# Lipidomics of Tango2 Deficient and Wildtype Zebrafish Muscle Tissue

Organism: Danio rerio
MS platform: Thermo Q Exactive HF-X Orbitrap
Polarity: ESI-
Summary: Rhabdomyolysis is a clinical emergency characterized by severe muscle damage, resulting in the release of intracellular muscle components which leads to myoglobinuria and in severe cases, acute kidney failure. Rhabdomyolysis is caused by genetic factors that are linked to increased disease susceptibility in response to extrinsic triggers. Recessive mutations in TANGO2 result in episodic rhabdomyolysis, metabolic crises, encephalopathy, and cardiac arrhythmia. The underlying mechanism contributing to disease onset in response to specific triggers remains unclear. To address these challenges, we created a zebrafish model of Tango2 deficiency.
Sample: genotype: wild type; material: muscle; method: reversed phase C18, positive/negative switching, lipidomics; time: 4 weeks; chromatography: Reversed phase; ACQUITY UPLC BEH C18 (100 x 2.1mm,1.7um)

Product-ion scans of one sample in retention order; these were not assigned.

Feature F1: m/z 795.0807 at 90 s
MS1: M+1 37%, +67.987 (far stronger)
M/Z: 795.0740 701.3027 407.2245 277.3132 253.9340 246.0178 243.0693 213.0150 112.9852 60.9193
rel. int.: 1000 380 293 362 265 353 286 341 359 746

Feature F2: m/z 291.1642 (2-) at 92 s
M/Z: 291.1642 250.9939 247.1716 240.9891 227.2013 219.0153 218.9896 146.0818 129.0912 113.0961 80.9641 79.9563 64.9691
rel. int.: 1000 25 17 16 34 40 29 26 18 27 77 769 18

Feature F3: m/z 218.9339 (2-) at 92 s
M/Z: 216.6969 216.6704 199.0000 198.9815 190.9913 178.9931 175.0369 174.9893 170.9869 162.0416 154.9926 130.4024 88.0393 60.6769
rel. int.: 753 416 674 493 413 655 305 1000 340 141 179 144 312 217

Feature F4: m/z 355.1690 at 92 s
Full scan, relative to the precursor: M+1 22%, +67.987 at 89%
M/Z: 355.1734 334.9953 314.9850 247.1537 246.1499 215.9427 205.1595 173.0700 149.0003 109.8443 87.0075 78.9582 73.0282 59.0127
rel. int.: 1000 33 39 388 89 229 177 22 350 18 24 120 26 37

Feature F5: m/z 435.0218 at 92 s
M/Z: 435.0230 415.0139 395.0041 347.0116 327.0049 260.3116 215.9283 52.0378 51.9377
rel. int.: 1000 24 12 17 20 6 54 5 6

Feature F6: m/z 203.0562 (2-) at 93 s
M/Z: 215.6370 203.0561 171.0294 159.0422 155.0342 129.0187 113.0236 99.0078 95.0129 87.0077 85.0284 75.0077 73.0285 71.0128
rel. int.: 55 209 83 1000 56 66 72 846 57 80 50 62 60 117

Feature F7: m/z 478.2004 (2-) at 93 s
M/Z: 478.2010 394.9765 273.5802 272.0333 215.3798 193.0748 180.0788 159.6948 143.7860 124.2817 91.0188 74.2431 64.2667 60.8248
rel. int.: 1000 48 51 558 682 80 156 51 56 47 48 48 54 120

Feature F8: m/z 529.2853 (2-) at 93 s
M/Z: 529.2875 219.4484 183.6625 178.3822 177.0558 163.0762 154.2944 96.9592 70.0158 62.1956 60.5593 53.8934
rel. int.: 1000 199 59 58 57 62 47 237 50 52 95 48

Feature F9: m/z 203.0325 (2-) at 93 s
M/Z: 203.0327 171.0295 159.0422 155.0343 140.0109 129.0186 113.0236 99.0078 95.0128 87.0078 85.0285 75.0078 73.0286 71.0129
rel. int.: 345 82 1000 63 39 63 66 815 60 66 52 63 49 101

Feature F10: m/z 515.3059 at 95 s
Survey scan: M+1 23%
M/Z: 515.3057 425.7291 128.1258 97.0471 96.9592 59.9708
rel. int.: 1000 8 8 8 129 8

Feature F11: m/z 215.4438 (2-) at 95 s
M/Z: 219.0988 197.1180 195.0062 194.9874 171.1030 166.9924 159.0418 157.8629 153.1279 128.9951 125.8725 62.9289 60.5687 59.0130
rel. int.: 668 190 317 988 214 667 222 343 235 300 1000 169 289 227

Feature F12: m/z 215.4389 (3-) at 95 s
M/Z: 301.6996 219.0947 197.1176 194.9873 186.9978 171.1022 166.9924 159.0426 157.8624 153.1274 127.8693 125.8725 60.5688 60.5657
rel. int.: 143 504 162 1000 164 386 489 190 254 206 141 917 185 163

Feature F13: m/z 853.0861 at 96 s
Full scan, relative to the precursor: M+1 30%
M/Z: 853.0902 702.3995 471.2285 363.0452 112.9856 60.9247 60.9208
rel. int.: 1000 187 105 96 111 113 176

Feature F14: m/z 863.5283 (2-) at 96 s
M/Z: 650.0453 580.0482 435.0189 431.6092 415.3691 397.2568 367.0161 301.7054 249.7748 215.5294 215.5036 194.6173 170.0009
rel. int.: 123 146 349 99 94 95 150 185 100 1000 251 115 99

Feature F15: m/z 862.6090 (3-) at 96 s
M/Z: 2378.0205 1780.2133 301.7059 215.0658 215.0396
rel. int.: 117 109 134 432 1000

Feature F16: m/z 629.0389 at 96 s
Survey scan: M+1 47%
M/Z: 629.0396 609.0350 501.4051 467.8471 457.3138 437.7091 215.0578 215.0329 62.9213 60.9245
rel. int.: 1000 17 15 15 14 15 35 202 15 35

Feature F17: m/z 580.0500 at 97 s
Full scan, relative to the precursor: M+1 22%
M/Z: 580.0502 560.0424 559.0306 491.0458 367.0354 354.1153 338.4204 336.0404 154.1268 60.9237 60.9207
rel. int.: 1000 16 18 23 101 7 8 7 9 15 11

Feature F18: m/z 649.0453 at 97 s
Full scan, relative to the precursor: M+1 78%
M/Z: 649.0460 629.0362 580.0494 435.0220 386.0212 367.0168 347.0139 327.0044 262.8520 213.0141 60.9206 56.0694
rel. int.: 1000 23 26 172 19 19 23 16 13 36 26 11

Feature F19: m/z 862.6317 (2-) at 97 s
M/Z: 790.1017 485.5416 399.5766 399.0737 219.0449 213.0145 200.5523 142.9356 135.9192 122.0514 112.9836 91.2542 80.2969 60.5706
rel. int.: 236 226 256 220 1000 725 244 213 225 196 198 233 226 349

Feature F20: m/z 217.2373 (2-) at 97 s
M/Z: 219.0453 197.0031 176.9963 173.0577 172.9925 159.8604 146.0816 145.0266 133.0455 127.8699 88.0394 84.9470 68.9945 60.5703
rel. int.: 450 228 183 122 1000 110 251 643 130 475 332 110 163 140

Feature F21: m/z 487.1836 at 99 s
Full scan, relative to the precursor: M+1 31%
M/Z: 487.1815 464.8664 259.1068 219.0410 173.0579 93.1059 85.0399 73.0397 60.9218 53.9658
rel. int.: 574 78 1000 56 85 58 93 715 157 58

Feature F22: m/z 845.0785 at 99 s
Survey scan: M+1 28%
M/Z: 845.0768 544.6500 363.2002 219.0927 75.0570
rel. int.: 532 252 234 1000 214

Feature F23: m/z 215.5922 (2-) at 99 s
M/Z: 217.8016 195.0057 194.9875 171.1025 166.9927 159.0421 157.8624 153.1277 128.9954 126.8804 125.8725 116.9945 104.9186 60.6134
rel. int.: 753 225 596 196 379 164 305 257 149 138 1000 122 122 195

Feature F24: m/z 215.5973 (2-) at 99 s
M/Z: 219.0909 219.0649 197.1185 195.0057 194.9873 169.5724 166.9922 159.0429 157.8625 153.1277 128.9950 126.8802 125.8723 116.9946
rel. int.: 315 124 189 132 555 93 311 112 168 156 190 95 1000 96

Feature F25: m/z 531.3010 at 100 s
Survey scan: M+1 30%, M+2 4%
M/Z: 531.3008 518.6301 487.8051 215.9907 215.9642 148.0535 131.9911 96.9592 53.0392
rel. int.: 1000 7 7 21 46 8 7 68 6

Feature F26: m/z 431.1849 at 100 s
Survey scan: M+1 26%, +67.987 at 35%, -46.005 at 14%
M/Z: 431.1908 411.0059 403.1893 390.9907 355.1686 231.0752 231.0119 217.9572 217.9313 199.0373 173.0580 163.0165 143.0495 78.9581
rel. int.: 398 280 140 173 225 1000 117 230 125 709 428 92 79 289

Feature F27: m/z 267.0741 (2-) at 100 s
M/Z: 267.0741 135.0305 98.9550
rel. int.: 437 1000 41

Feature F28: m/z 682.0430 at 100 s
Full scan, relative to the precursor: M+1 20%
M/Z: 682.0438 650.0489 467.3991 453.0337 229.0096 213.0149 143.0104
rel. int.: 591 58 40 1000 89 436 214

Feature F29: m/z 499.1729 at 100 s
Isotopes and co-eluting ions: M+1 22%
M/Z: 458.9895 342.0262 125.0520 112.9848 96.9591 74.0256 68.9946 54.0543
rel. int.: 168 113 112 1000 247 130 478 124

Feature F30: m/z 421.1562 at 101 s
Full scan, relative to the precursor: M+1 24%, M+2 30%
M/Z: 421.1566 80.9642 69.0259 61.0310 60.9247 60.9216
rel. int.: 128 1000 39 35 38 81

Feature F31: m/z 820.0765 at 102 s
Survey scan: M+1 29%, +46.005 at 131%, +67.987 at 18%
M/Z: 820.0803 464.8741 244.2212 138.8386 82.1083 65.8835 63.9238
rel. int.: 1000 155 158 141 147 139 133

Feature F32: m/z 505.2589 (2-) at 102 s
M/Z: 505.2546 277.2174 215.5051 215.4801 152.9953 120.8939 78.9580 70.0018 60.8034 60.8004 54.5889 53.6344 53.4221 50.7762
rel. int.: 80 1000 94 411 148 37 54 43 52 54 41 32 36 33

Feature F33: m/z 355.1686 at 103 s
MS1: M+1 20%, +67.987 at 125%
M/Z: 355.1700 334.9946 314.9865 297.1537 282.8663 247.1538 215.7783 205.1596 175.8775 163.0195 149.0004 138.1697 87.0073 78.9582
rel. int.: 1000 29 38 21 19 137 177 168 18 17 315 17 19 74

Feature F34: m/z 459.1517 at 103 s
M/Z: 459.1525 343.9344 245.0910 219.0662 191.1072
rel. int.: 279 36 1000 167 443

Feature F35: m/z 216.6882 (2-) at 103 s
M/Z: 197.0026 190.8729 188.9967 176.9969 173.0585 172.9924 157.8625 148.5323 145.0264 140.6860 125.8725 113.6464 99.1188 60.6748
rel. int.: 234 98 112 194 127 1000 140 94 487 97 377 88 100 174

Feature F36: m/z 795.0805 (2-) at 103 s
M/Z: 795.0812 735.5352 701.9207 701.8071 609.3489 321.5933 309.6344 301.7041 238.6462 186.1996 72.3488 71.4732 60.9195
rel. int.: 1000 343 524 336 326 347 350 914 354 326 340 315 756

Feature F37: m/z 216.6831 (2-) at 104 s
M/Z: 219.9424 197.0027 184.8570 176.9966 172.9922 156.8946 145.0268 133.0457 125.8725 69.5104 68.9946 60.9242 60.9209 55.2689
rel. int.: 71 234 72 132 1000 103 388 109 379 66 112 67 204 80

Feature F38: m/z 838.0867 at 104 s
M/Z: 838.0902 272.9018 215.1780 215.1513 189.0355 149.8255
rel. int.: 151 94 523 1000 93 112

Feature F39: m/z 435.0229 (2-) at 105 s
M/Z: 435.0232 415.0147 395.0104 374.9872 354.9846 347.0102 327.0049 323.5605 306.9979 215.9337 183.0599 68.5795 60.7404 50.6543
rel. int.: 1000 24 9 6 7 20 19 6 7 62 6 6 14 6

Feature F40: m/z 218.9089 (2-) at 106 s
M/Z: 215.7863 215.7597 198.9995 198.9820 190.9903 178.9930 175.0372 174.9892 170.9870 154.9918 132.9902 88.0395 71.0120 60.7629
rel. int.: 891 730 740 586 354 667 290 1000 416 210 216 428 162 333

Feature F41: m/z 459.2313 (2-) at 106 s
M/Z: 459.2318 287.6097 245.0909 217.5079 191.1075 106.8537 96.8904 87.6550 78.9579 60.6295 60.6265 54.2381
rel. int.: 1000 26 818 185 415 23 23 27 49 40 26 25

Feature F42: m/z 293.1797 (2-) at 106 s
M/Z: 293.1797 272.9996 252.9893 244.9829 242.9873 234.0635 217.5015 193.1597 191.0698 123.7633 96.9592 92.9949 79.9564 60.6269
rel. int.: 1000 47 45 12 13 23 72 15 11 12 506 12 11 20

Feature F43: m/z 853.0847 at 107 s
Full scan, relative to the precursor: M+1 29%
M/Z: 853.0878 763.6721 215.0513 213.0141 98.0047 60.9269 60.9236
rel. int.: 545 73 1000 133 56 176 64

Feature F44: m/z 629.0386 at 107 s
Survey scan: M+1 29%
M/Z: 629.0399 609.0405 585.2618 427.0985 301.7017 215.1533 215.0941 215.0691 215.0332 215.0023 112.9851 60.9260 60.9225
rel. int.: 1000 24 16 17 50 17 24 55 144 33 16 37 14

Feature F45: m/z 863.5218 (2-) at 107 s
M/Z: 1629.6984 1249.5752 1166.6461 729.0687 689.6342 649.0493 629.0333 580.0452 478.1508 435.0181 367.0163 351.0801 216.7182 137.5716
rel. int.: 163 171 139 124 158 203 168 152 132 506 187 134 1000 134

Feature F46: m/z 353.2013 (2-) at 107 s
M/Z: 353.2008 335.2601 332.9999 312.9916 266.9870 246.1501 216.7179 216.6911 198.0267 134.6357 122.9749 96.9592 79.9563 60.6750
rel. int.: 1000 17 15 14 17 24 53 64 21 14 32 344 20 24

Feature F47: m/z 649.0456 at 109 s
M/Z: 649.0460 629.0367 580.0533 545.5375 435.0224 434.0226 347.0145 296.2380 262.8787 215.1955 215.1689 213.0148 147.1385
rel. int.: 1000 28 34 15 220 15 19 13 14 85 108 35 14

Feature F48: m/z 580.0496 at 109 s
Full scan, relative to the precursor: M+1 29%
M/Z: 580.0501 560.0463 559.0355 491.0473 367.0353 226.7869 116.8737 113.9210 109.9991 107.0398 78.9581
rel. int.: 1000 11 23 10 85 9 7 8 8 8 10

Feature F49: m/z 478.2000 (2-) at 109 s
M/Z: 478.2010 301.6652 272.0332 217.3908 199.5374 193.0747 180.0788 174.3652 84.6555 78.9581 77.9385 60.6357 52.1350 51.7875
rel. int.: 1000 48 338 202 33 64 154 33 33 67 34 55 34 30

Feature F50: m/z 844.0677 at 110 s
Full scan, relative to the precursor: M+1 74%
M/Z: 330.1071 325.1853 301.7038 215.2441 144.9992
rel. int.: 69 62 140 1000 74

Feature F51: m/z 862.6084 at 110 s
M/Z: 702.5730 213.0152 95.9745 60.9183
rel. int.: 691 739 398 1000

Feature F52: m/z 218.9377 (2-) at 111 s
M/Z: 216.3961 216.3707 198.9994 198.9814 190.9901 178.9921 175.0370 174.9898 170.9872 152.9959 142.9915 116.8226 60.7002 52.4793
rel. int.: 945 302 917 502 466 495 324 1000 306 193 186 130 315 137

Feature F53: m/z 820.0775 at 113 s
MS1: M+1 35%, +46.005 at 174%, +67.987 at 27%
M/Z: 820.0707 713.4904 712.1310 587.8652 559.7220 175.9334
rel. int.: 1000 178 192 183 168 154

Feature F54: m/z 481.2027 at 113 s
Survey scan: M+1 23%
M/Z: 481.2029 460.9998 440.9955 325.9357 253.2167 227.1082 211.0757 160.0960 152.9953 133.0651 95.8912 92.1307 88.9355
rel. int.: 1000 78 70 22 129 168 172 20 33 67 22 23 19

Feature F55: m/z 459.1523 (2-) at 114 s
M/Z: 459.1534 439.0029 354.9830 277.2187 253.0636 245.0911 222.8250 215.8412 215.8127 215.7847 215.7484 191.1076 60.9240 60.7621
rel. int.: 304 34 35 212 65 1000 31 33 42 133 148 276 54 39

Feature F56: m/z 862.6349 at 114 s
M/Z: 766.8146 448.9850 247.2278 213.0151 159.9161 105.9653
rel. int.: 397 334 362 1000 360 356

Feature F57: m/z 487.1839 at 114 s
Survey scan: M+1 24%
M/Z: 487.1833 259.1067 173.0584 149.9299 73.0397 59.9808
rel. int.: 667 1000 79 57 687 50

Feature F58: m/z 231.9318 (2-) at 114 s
M/Z: 187.9421 186.9338 175.9413 157.9307 144.9226 143.9513 142.9437 129.9361 116.9276 115.9198 113.9406 100.9326 99.9249 84.9377
rel. int.: 625 486 1000 136 266 480 295 257 427 578 112 375 844 250

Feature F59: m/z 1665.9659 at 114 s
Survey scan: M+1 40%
M/Z: 949.8024 712.2703 555.8740 377.9661 370.1539
rel. int.: 588 1000 551 619 528

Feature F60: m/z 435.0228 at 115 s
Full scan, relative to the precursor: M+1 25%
M/Z: 435.0233 415.0126 395.0110 347.0117 327.0048 307.0043 216.2670 79.9563
rel. int.: 1000 20 10 20 24 7 58 11
